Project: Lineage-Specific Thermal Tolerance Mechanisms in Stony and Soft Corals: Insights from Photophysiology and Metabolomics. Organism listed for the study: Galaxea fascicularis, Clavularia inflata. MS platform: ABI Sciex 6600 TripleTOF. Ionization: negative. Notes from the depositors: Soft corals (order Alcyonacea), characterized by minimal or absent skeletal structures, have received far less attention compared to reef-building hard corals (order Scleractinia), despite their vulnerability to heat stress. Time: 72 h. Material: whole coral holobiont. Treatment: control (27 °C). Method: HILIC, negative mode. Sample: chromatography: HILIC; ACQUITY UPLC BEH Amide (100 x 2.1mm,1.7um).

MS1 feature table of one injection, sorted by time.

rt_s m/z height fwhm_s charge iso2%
63 383.205 6.9e4 7 1 -
63 169.050 4.7e5 19 - -
65 564.327 1.4e5 13 1 11
65 170.048 7.6e4 32 1 -
65 248.973 1.2e6 97 - -
67 335.222 4.5e5 11 1 -
69 524.186 2.0e5 15 1 7
69 536.296 1.6e5 13 1 6
69 117.019 1.5e5 30 - -
69 405.275 6.7e4 12 1 -
71 333.205 1.2e5 14 1 -
71 306.082 1.8e5 29 1 -
71 288.071 1.3e5 30 1 6
71 311.185 7.6e4 6 1 -
72 791.495 6.6e4 14 1 -
74 377.245 2.0e5 12 1 8
74 793.510 1.1e5 14 1 17
74 510.170 6.2e4 35 - -
74 550.311 5.9e4 13 1 8
75 240.051 6.9e4 18 - -
75 196.061 5.6e4 18 - -
75 125.035 4.8e4 9 1 -
76 765.480 8.4e5 13 1 15
76 763.466 7.4e5 13 1 -
77 392.108 7.5e4 28 1 -
78 163.018 8.1e4 24 1 7
78 136.007 6.6e4 24 1 -
78 737.448 6.3e4 15 1 15
78 522.280 5.8e4 13 - -
78 365.195 5.5e4 7 1 -
82 61.989 1.8e5 66 - -
84 868.576 9.0e4 7 1 26
89 629.314 1.4e5 8 1 22
89 627.298 1.1e5 9 1 -
90 951.568 5.2e4 16 1 21
94 696.506 2.5e5 10 1 14
94 615.298 1.3e5 6 1 18
94 613.282 1.0e5 7 1 -
94 545.249 5.5e4 8 1 -
94 935.572 5.2e4 12 1 -
94 566.341 4.6e4 10 1 -
94 571.309 1.7e5 8 1 -
94 511.288 1.6e5 7 1 -
94 509.272 1.1e5 8 1 -
94 569.293 1.0e5 8 1 -
94 547.260 8.9e4 10 1 -
94 365.267 5.5e4 6 1 -
95 503.323 1.2e6 9 1 -
96 230.102 6.4e4 28 - -
96 274.056 5.9e4 13 1 -
96 278.077 7.2e4 25 - -
97 501.307 1.8e5 10 1 -
97 153.030 1.0e5 24 1 -
98 399.140 8.9e5 21 1 4
100 475.293 1.3e6 7 1 -
100 335.221 8.4e4 12 1 -
100 265.146 7.0e4 77 - -
100 367.113 4.9e4 51 - -
102 333.205 5.1e4 9 1 -
103 588.201 1.1e5 21 1 7
103 216.086 4.8e4 17 1 -
104 722.510 1.1e5 13 1 21
105 390.153 4.9e4 5 1 -
106 372.130 5.1e4 5 - -
107 221.066 1.5e5 10 1 -
107 251.051 9.5e4 13 1 -
108 224.032 2.5e5 11 1 34
108 810.642 1.6e5 7 1 14
108 574.184 6.0e4 10 1 8
108 914.651 5.7e4 7 1 15
108 808.626 5.3e4 7 1 -
108 846.615 4.8e4 8 1 34
108 385.124 1.7e5 40 1 -
108 369.128 9.6e4 20 1 -
108 392.143 5.9e4 12 1 -
108 248.076 5.8e4 10 - -
108 558.190 5.5e4 9 1 11
109 161.045 3.7e5 11 1 2
109 519.318 1.6e5 5 1 4
109 796.626 8.6e4 7 1 16
109 524.281 6.0e4 12 1 9
109 143.034 4.8e4 12 1 -
110 188.056 1.3e5 10 1 -
110 782.611 1.2e5 6 1 16
110 273.071 7.1e4 8 - -
110 292.067 4.3e5 11 1 3
110 358.160 2.0e5 11 1 4
111 103.003 1.3e5 13 1 -
111 169.096 9.8e4 15 1 -
112 712.509 5.7e4 4 - -
113 335.221 1.3e5 4 1 -
114 812.553 7.8e4 7 1 -
114 870.583 7.6e4 7 1 23
114 726.547 7.0e4 6 1 11
114 830.567 5.1e4 7 1 -
114 432.105 4.6e4 14 - -
114 826.591 2.0e5 8 1 31
115 824.576 5.8e4 7 1 -
116 712.530 6.0e4 5 1 -
119 619.369 2.0e5 10 1 -
119 505.338 2.9e5 7 1 5
120 94.981 4.6e4 25 - -
122 591.338 1.8e5 10 1 9
122 193.028 8.8e4 24 1 6
122 166.017 7.8e4 26 - -
123 477.307 1.6e5 6 1 6
125 172.006 1.2e5 9 - -
127 680.510 1.2e5 4 1 14
127 464.310 1.0e5 25 1 6
132 142.086 6.4e4 14 1 -
132 657.243 5.3e4 6 1 46
132 621.267 4.9e4 7 1 12
133 1017.568 5.2e4 6 1 32
133 957.553 5.2e4 5 1 30
133 930.605 6.5e4 4 1 43
136 750.542 1.1e6 5 1 -
136 748.526 3.1e5 4 1 -
136 778.571 6.3e4 6 1 -
136 857.606 5.6e4 8 - -
137 854.623 3.7e5 6 1 28
137 852.606 1.5e5 7 1 -
137 850.591 7.1e4 5 1 -
137 722.511 1.5e6 4 1 16
137 864.571 7.9e4 5 1 -
138 826.593 1.1e6 5 1 26
138 752.553 2.7e5 6 1 12
138 720.493 1.9e5 3 1 -
138 621.384 8.0e4 4 1 7
138 868.601 6.7e4 6 1 29
138 274.092 6.2e4 14 1 -
138 866.582 4.8e4 6 1 -
139 824.577 3.1e5 4 1 -
139 858.606 1.8e5 5 1 29
139 829.582 1.5e5 4 - -
139 840.576 6.8e4 6 1 65
141 800.573 7.2e4 4 1 -
141 832.589 6.1e4 4 1 -
141 436.280 4.8e4 18 1 -
141 814.555 1.1e5 3 1 -
141 812.544 9.7e4 3 1 -
141 804.604 8.0e4 4 1 -
141 802.588 7.7e4 3 - -
141 816.567 7.1e4 5 1 -
142 818.583 5.4e4 4 1 23
146 860.597 5.3e4 4 1 -
147 168.033 1.3e5 8 1 7
148 832.567 7.6e4 3 1 19
148 1045.567 5.8e4 3 1 50
150 1017.574 1.9e5 9 1 -
150 1015.558 5.8e4 8 1 -
150 1019.558 2.1e5 3 1 57
150 687.356 8.5e4 5 1 41
151 535.299 6.4e4 3 1 -
151 1005.530 5.5e4 3 1 56
152 991.521 8.0e5 5 1 -
152 957.553 1.6e5 9 1 29
152 955.536 4.7e4 9 1 -
152 993.530 3.2e6 5 1 51
154 967.515 3.0e6 4 1 56
154 965.499 4.5e5 4 1 -
154 931.537 1.2e5 5 1 -
154 521.284 5.7e4 3 1 -
155 555.281 1.1e6 4 1 11
155 373.101 5.8e4 24 - -
155 311.043 5.3e4 4 1 6
156 134.047 1.0e6 8 1 -
156 945.528 5.5e5 3 1 72
156 943.511 2.6e5 4 1 -
156 941.497 1.5e5 4 1 -
156 951.566 5.1e4 3 1 36
157 923.542 1.2e5 5 1 -
157 921.525 9.3e4 4 1 -
157 742.233 6.0e4 3 1 29
157 733.177 5.5e4 4 1 33
157 778.211 4.7e4 3 1 63
158 643.158 4.4e6 3 1 58
158 667.201 1.4e5 4 1 32
158 925.556 1.2e5 5 1 33
158 919.513 8.2e4 4 1 -
158 607.180 5.7e4 3 2 -
159 897.529 8.1e4 3 1 46
160 527.250 9.1e4 3 1 11
161 287.124 5.4e4 3 - -
164 130.889 6.4e4 19 - -
164 128.892 5.3e4 19 1 -
164 555.282 3.7e5 3 1 11
166 369.144 2.0e5 3 1 36
166 333.168 1.5e5 3 1 -
166 208.120 5.4e4 3 1 -
168 678.412 7.8e4 4 1 45
169 582.130 5.9e4 4 1 15
171 430.253 6.1e4 3 1 -
175 659.147 7.5e4 4 1 51
175 657.136 4.6e4 4 1 -
176 577.297 4.9e4 3 1 -
176 596.333 1.2e6 4 1 39
176 546.340 8.3e4 5 1 11
176 542.333 5.4e4 4 1 -
176 620.376 4.7e4 4 1 10
177 671.510 1.0e5 4 1 11
177 602.298 5.2e4 4 1 67
178 250.039 5.1e4 4 1 -
178 657.495 6.8e5 5 1 11
178 570.316 8.6e4 4 1 44
180 913.577 3.7e5 5 1 18
180 911.559 6.9e4 4 1 -
180 514.303 4.7e4 4 1 -
180 464.313 3.7e6 4 1 4
180 204.050 9.4e4 3 - -
180 558.232 7.8e4 6 1 84
180 929.632 6.5e4 3 1 15
181 524.333 7.7e4 4 1 36
181 901.601 6.8e4 3 1 11
182 462.296 6.4e5 4 1 -
182 558.328 1.7e5 3 1 35
182 450.295 1.0e5 4 1 5
182 337.138 6.1e4 3 1 -
182 586.360 5.3e4 4 1 41
182 530.297 4.8e4 6 - -
183 548.376 7.4e4 3 1 -
184 436.282 3.5e6 4 1 3
184 873.569 1.4e5 3 1 14
184 959.643 8.4e4 3 1 17
185 582.375 8.0e5 4 1 9
185 508.337 7.6e4 5 1 4
185 208.119 7.1e4 4 1 -
185 580.377 1.3e5 3 - -
185 596.424 6.0e4 4 1 8
186 273.054 9.4e4 3 1 -
187 195.004 4.6e4 3 1 -
187 641.500 2.3e5 4 1 14
187 673.490 1.2e5 4 1 12
187 544.350 5.2e4 6 1 35
187 530.299 4.8e4 5 1 37
188 568.396 2.0e6 4 1 8
188 554.345 2.0e6 4 1 7
188 494.359 1.7e5 4 1 5
188 1063.727 7.1e4 3 1 24
189 566.378 2.1e5 4 1 -
189 1035.696 4.7e4 3 1 22
189 480.308 4.4e5 5 1 5
190 939.507 8.2e4 7 1 -
191 516.319 5.9e4 5 1 36
191 478.291 4.7e4 4 1 -
191 540.365 5.0e6 4 1 8
191 1021.716 1.7e5 4 1 19
191 543.351 1.0e5 4 - -
191 682.375 7.1e4 5 1 29
191 698.351 5.5e4 5 1 4
192 466.328 1.4e6 5 1 4
192 947.678 1.0e5 4 1 16
194 464.312 1.9e5 4 1 -
196 438.297 6.0e5 4 1 4
199 309.100 6.2e4 3 1 6
201 523.147 1.0e5 10 1 10
202 245.077 2.1e5 3 1 2
202 155.001 8.4e4 3 1 6
206 151.025 8.7e4 6 1 1
207 733.362 2.8e5 4 1 21
207 673.341 2.6e5 4 1 15
207 736.339 1.3e5 4 1 -
207 709.317 7.0e4 4 1 36
208 229.082 5.7e4 3 1 -
214 217.002 1.6e5 58 1 -
215 201.025 1.6e5 59 - -
217 776.504 7.7e4 4 1 17
220 189.040 5.0e4 4 1 -
221 572.296 1.2e5 4 1 8
223 647.316 1.3e5 4 1 9
229 524.296 1.5e5 5 1 6
230 152.038 1.4e5 6 1 6
230 226.074 6.5e4 6 1 -
231 256.084 5.5e4 6 1 8
231 647.316 5.3e4 3 1 9
233 628.364 6.0e4 5 1 7
234 599.317 1.7e5 3 1 8
234 413.102 5.9e4 4 1 3
249 248.973 5.4e5 174 - -
260 157.061 6.5e4 4 1 1
260 184.072 5.2e4 7 1 1
262 130.087 2.9e5 6 1 1
262 878.563 5.5e4 4 1 -
263 176.092 1.3e5 5 1 1
269 201.025 2.2e5 39 1 16
269 217.003 2.3e5 24 1 3
272 283.128 5.2e4 4 1 2
282 154.017 1.4e5 4 1 6
284 268.996 7.0e4 3 1 7
313 295.117 4.9e4 9 1 2
319 244.082 6.3e5 3 1 2
321 211.029 6.2e4 10 1 5
327 156.991 1.2e5 7 1 -
328 236.861 8.1e4 9 1 24
333 587.181 1.1e5 4 1 7
348 337.076 9.2e4 3 1 3
349 243.097 4.9e4 4 1 -
349 295.005 7.2e4 3 1 11
350 317.054 6.3e5 3 1 7
354 188.938 5.1e4 3 - -
355 270.941 5.8e4 4 1 -
356 352.944 6.5e4 4 1 -
356 204.970 5.7e4 5 1 -
357 246.980 2.4e5 12 1 -
357 622.912 4.9e4 4 1 -
357 450.976 1.4e5 11 1 -
357 704.915 6.5e4 9 1 5
358 532.979 2.0e5 9 - -
358 598.950 1.4e5 9 1 4
358 786.917 7.8e4 9 1 -
358 99.006 4.8e4 12 - -
359 774.938 6.6e4 6 1 -
360 950.924 1.2e5 7 1 6
360 897.940 5.5e4 5 1 -
360 741.952 4.9e4 6 - -
360 586.970 4.8e4 6 - -
361 141.017 2.8e6 8 1 1
361 345.014 6.0e5 8 1 2
361 509.019 3.0e5 7 1 2
361 762.957 2.7e5 7 1 5
361 696.985 2.6e5 7 1 6
361 614.982 2.6e5 8 1 4
361 591.021 1.1e5 7 1 -
361 721.955 1.0e5 6 1 -
361 884.952 1.0e5 7 1 15
361 1114.927 8.1e4 5 1 10
361 647.968 7.1e4 7 - -
361 815.938 6.1e4 6 1 -
361 791.976 6.0e4 4 1 -
361 856.939 5.8e4 7 - -
361 688.968 5.3e4 6 - -
361 1048.957 5.1e4 6 1 -
361 305.022 1.9e6 6 1 2
361 387.025 1.8e6 5 1 3
361 551.029 1.2e6 5 1 4
361 469.027 1.2e6 5 1 3
361 223.019 1.0e6 7 1 1
361 633.032 9.7e5 4 1 5
361 574.990 6.8e5 7 1 4
361 715.035 6.8e5 4 1 6
361 410.985 6.3e5 9 1 3
361 656.993 6.1e5 7 1 5
361 738.997 5.7e5 6 1 7
361 492.987 4.9e5 8 1 4
361 820.998 4.5e5 5 1 9
361 427.016 3.8e5 7 1 2
361 797.037 3.0e5 4 1 6
361 903.001 2.9e5 5 1 11
361 844.959 2.8e5 6 1 7
361 926.963 2.5e5 5 1 -
361 778.988 2.1e5 7 1 8
361 985.003 1.9e5 4 1 10
361 1008.965 1.8e5 5 1 10
361 879.040 1.7e5 3 1 6
361 860.990 1.3e5 7 1 7
361 1090.967 1.2e5 5 1 10
361 1032.927 1.2e5 6 1 -
361 1067.007 1.1e5 4 1 9
361 709.975 1.1e5 4 1 -
361 961.043 1.0e5 3 1 -
361 868.920 1.0e5 7 - -
361 668.972 1.0e5 5 1 -
361 803.957 9.9e4 5 - -
361 966.954 8.4e4 7 1 15
361 750.977 8.3e4 5 1 -
361 1172.969 7.9e4 4 1 11
361 1149.006 5.9e4 4 1 -
361 1043.044 5.9e4 3 1 -
361 832.976 5.4e4 6 1 -
362 263.011 2.7e5 9 1 -
362 680.954 2.6e5 8 1 4
362 802.949 9.4e4 8 - -
362 627.971 8.5e4 6 1 -
362 639.951 6.3e4 7 - -
362 181.008 9.7e4 11 - -
362 720.947 6.5e4 9 - -
363 328.982 2.9e5 10 - -
363 638.942 7.0e4 10 - -
364 368.975 1.4e5 11 - -
364 516.948 7.8e4 11 - -
364 556.940 4.8e4 4 - -
364 286.972 9.2e4 4 1 -
364 434.946 8.6e4 4 1 4
365 352.944 7.0e4 4 1 -
365 270.941 6.2e4 4 1 -
365 204.970 5.9e4 5 1 -
366 188.938 5.5e4 5 1 1
370 145.061 5.9e4 15 1 1
376 487.176 5.7e4 9 - -
409 772.333 5.0e4 2 1 -
411 96.961 7.8e5 4 - -
411 194.927 1.5e5 4 - -
411 79.957 5.4e4 4 - -
411 98.956 4.6e4 4 - -
414 298.857 4.9e4 2 - -
415 238.891 7.8e5 3 1 2
475 515.161 1.5e5 6 1 5
478 318.857 7.2e4 3 - -
613 248.973 1.0e6 31 - -
616 248.973 1.0e6 2 - -
